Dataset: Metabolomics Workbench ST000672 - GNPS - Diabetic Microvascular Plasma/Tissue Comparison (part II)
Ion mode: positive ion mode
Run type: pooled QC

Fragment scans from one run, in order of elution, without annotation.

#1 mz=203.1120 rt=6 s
mz,intensity
82.999,100
143.056,94
101.009,86
128.957,19
101.948,10
162.011,9
161.097,4
142.976,4

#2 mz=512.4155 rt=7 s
mz,intensity
512.415,100
327.198,38
495.387,12
133.090,5
89.060,5
177.115,5
283.168,2
239.149,2
133.079,1
351.131,1
265.135,1

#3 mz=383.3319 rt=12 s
mz,intensity
322.976,100
130.927,87
172.972,64
256.955,45
218.937,34
174.911,28
260.957,26
322.947,25
325.269,25
112.918,21
81.068,21
278.953,20
202.955,17
88.110,17
300.144,16
216.960,16
338.997,15
190.977,15
296.186,14
324.175,13
262.913,12
323.183,12

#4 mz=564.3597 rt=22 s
mz,intensity
564.360,100
547.328,38
133.086,7
177.113,5
482.188,5
89.060,4
504.241,4
265.162,4
459.276,4
504.125,3
482.103,3
503.297,2
221.140,2
353.205,2
177.104,2
313.978,2
268.991,2
504.163,2
482.245,2
453.174,1
173.076,1
166.962,1

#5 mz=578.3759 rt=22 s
mz,intensity
578.374,100
561.344,15
518.162,2
89.063,2
147.102,2
133.084,2
234.916,2
300.948,2
576.417,1
480.921,1
221.134,1
218.941,1
576.539,1
177.109,1
103.082,1
284.972,1
177.126,1
398.907,1
316.920,1
313.073,1
517.327,1
480.265,1

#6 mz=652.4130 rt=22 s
mz,intensity
652.418,100
292.873,17
635.396,12
570.266,11
133.085,8
353.227,5
592.874,5
592.250,5
570.335,5
324.901,3
160.899,3
634.240,3
276.894,3
592.945,3
592.168,3
554.874,3
226.988,3
472.856,3
635.382,2
136.937,1
376.936,1

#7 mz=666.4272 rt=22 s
mz,intensity
666.423,100
649.307,54
649.398,11
360.999,6
217.106,6
605.268,5
568.897,5
389.183,3
155.074,3
636.915,2
173.079,2
524.912,2
306.912,2
420.972,2
133.088,2
403.019,2
647.232,2
524.862,2
502.927,2
486.920,2
261.141,2
458.927,2

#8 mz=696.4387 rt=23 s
mz,intensity
696.441,100
679.394,21
334.946,10
276.904,9
412.150,8
397.177,8
532.962,6
449.986,6
679.420,5
576.107,3
136.936,3
133.084,3
180.968,2

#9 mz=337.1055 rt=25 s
mz,intensity
337.105,100
238.118,5
254.975,4
255.098,3
279.038,2
238.919,2
276.958,1
156.142,1
172.906,1
277.065,1
143.154,1
239.076,1
96.931,1
236.915,1
104.993,1

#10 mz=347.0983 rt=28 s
mz,intensity
347.095,100
120.967,48
287.075,44
329.210,18
311.209,14
268.977,14
213.030,13
329.997,12
328.961,12
287.141,12
287.090,11
59.062,9
330.152,8
326.971,8
312.152,8
293.192,8
235.089,7
312.222,6
287.116,6
263.149,6
251.165,5
211.145,5

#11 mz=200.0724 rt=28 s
mz,intensity
98.976,100
140.002,21
91.055,17
200.073,14
159.035,11
155.017,10
54.987,9
159.004,4
183.152,3
71.952,3
65.037,3
158.990,2
96.997,2
116.992,2
128.064,1

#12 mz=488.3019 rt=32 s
mz,intensity
488.299,100
74.098,22
415.215,6
119.086,6
417.022,4
388.966,2
486.747,2
486.782,1
359.222,1
281.141,1
268.980,1

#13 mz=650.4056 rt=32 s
mz,intensity
650.404,100
219.174,83
415.214,21
432.242,7
119.086,7
437.191,6
281.136,3
203.139,3
438.182,2
590.150,2
236.153,1
236.136,1
648.368,1
590.195,1

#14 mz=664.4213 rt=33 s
mz,intensity
664.417,100
233.190,89
415.213,22
437.194,22
119.087,4
438.187,2
217.158,2
432.229,2
250.180,1
250.195,1
250.114,1
413.198,1
249.197,1

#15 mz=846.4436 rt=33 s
mz,intensity
415.211,100
432.237,42
846.441,20
119.086,12
281.138,7
135.081,4
397.201,2
295.118,2

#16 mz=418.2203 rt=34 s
mz,intensity
418.224,100
119.086,40
120.088,31
383.277,22
121.093,17
401.283,11
88.114,7
358.189,7
201.112,6
192.980,6
268.985,4
136.090,4
119.049,3
135.078,2
107.087,2
92.056,2
358.041,2
120.109,1
117.066,1
102.126,1

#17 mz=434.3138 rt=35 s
mz,intensity
417.219,100
119.086,35
120.089,23
135.080,13
136.084,9
121.093,6
283.142,6
416.217,4
137.086,4
282.140,4
107.087,3
399.210,3
108.090,2
281.138,2
434.312,2
129.054,1
147.066,1
69.036,1
91.055,1

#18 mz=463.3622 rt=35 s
mz,intensity
463.363,100
88.114,17
418.216,3
119.085,3
376.247,2
418.240,2
120.090,2
376.269,1
136.082,1
283.142,1
403.194,1
135.092,1
281.139,1

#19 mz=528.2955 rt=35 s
mz,intensity
528.295,100
415.215,80
119.087,36
468.135,18
386.968,9
114.091,9
260.009,8
397.198,8
281.148,7
135.083,7
334.077,4
526.642,4
133.066,3
274.043,3
244.034,3
173.972,2
88.111,2
114.071,2
248.025,1

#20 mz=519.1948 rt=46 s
mz,intensity
437.193,100
519.193,29
459.176,16
478.141,4
303.128,4
416.220,3
132.141,2
435.812,2
164.998,2
102.131,2
459.073,1

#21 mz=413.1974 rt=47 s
mz,intensity
133.066,100
279.124,76
413.197,68
263.131,21
395.184,16
353.047,9
119.083,8
129.055,6
105.070,5
88.112,5
293.169,5
205.008,4
111.044,4
313.140,4
261.109,4
253.113,3
151.077,3
353.217,3
371.248,3
69.035,3
292.992,2
145.018,2

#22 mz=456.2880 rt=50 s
mz,intensity
456.289,100
88.113,40
328.964,3
344.945,3
326.953,1
277.214,1
396.156,1
209.142,1
421.319,1
358.945,1
88.903,1
88.075,1
129.064,1
234.897,1

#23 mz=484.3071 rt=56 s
mz,intensity
484.305,100
88.114,43
386.969,13
328.963,12
431.339,9
467.377,5
326.970,4
386.991,3
388.992,3
449.360,3
117.093,3
467.082,3
388.965,3
424.140,3
397.201,3
356.052,2
263.131,2
415.031,2
403.363,2
466.175,2
449.388,2
411.272,2

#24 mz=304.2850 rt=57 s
mz,intensity
304.288,100
256.262,15
113.060,12
287.154,5
212.236,4
286.273,3
91.057,3
231.075,2
88.112,2
262.988,1
262.164,1
88.078,1
223.168,1
212.252,1
111.114,1
196.138,1
175.020,1
57.076,1
71.087,1
122.087,1
118.084,1
256.289,1

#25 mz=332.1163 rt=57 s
mz,intensity
207.034,100
223.063,97
281.052,43
297.083,22
315.094,18
190.999,15
265.018,12
248.992,10
149.058,9
210.990,5
192.979,5
135.119,5
191.182,5
225.040,4
213.000,4
329.951,3
297.917,3
250.962,3
224.182,3
209.010,2
269.978,2
313.988,2

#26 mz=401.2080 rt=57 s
mz,intensity
401.207,100
59.064,46
268.976,24
341.087,19
340.988,14
326.963,13
88.112,12
277.183,10
252.950,9
296.958,7
236.928,7
238.169,6
120.090,5
384.288,4
383.111,4
252.994,4
89.109,4
340.931,3
119.088,3
252.143,3
220.115,2
214.960,2

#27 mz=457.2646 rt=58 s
mz,intensity
457.260,100
59.063,11
337.201,7
440.262,5
88.115,4
180.983,3
198.992,3
353.158,2
397.226,2
337.213,2
337.222,2
439.360,2
440.281,2
272.907,2
263.129,2
398.201,1
397.292,1
311.121,1
338.967,1

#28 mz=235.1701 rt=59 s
mz,intensity
235.168,100
179.103,14
220.125,10
98.977,5
57.072,4
157.014,4
123.044,2
146.077,2
218.106,1
205.095,1
107.053,1
91.063,1
113.951,1

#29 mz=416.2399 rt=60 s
mz,intensity
399.201,100
119.086,64
343.133,49
88.114,20
265.134,18
120.090,16
235.150,13
279.122,11
263.122,10
287.068,9
264.130,7
135.082,5
227.046,5
129.052,5
175.063,4
315.130,3
85.029,3
253.156,3
398.228,3
69.034,3
134.069,3
91.052,2

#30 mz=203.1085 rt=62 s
mz,intensity
101.007,100
161.094,76
203.112,53
145.065,41
170.069,37
143.014,34
185.095,31
131.085,26
131.048,26
83.003,26
83.999,21
121.066,19
161.117,14
91.053,5
58.052,4
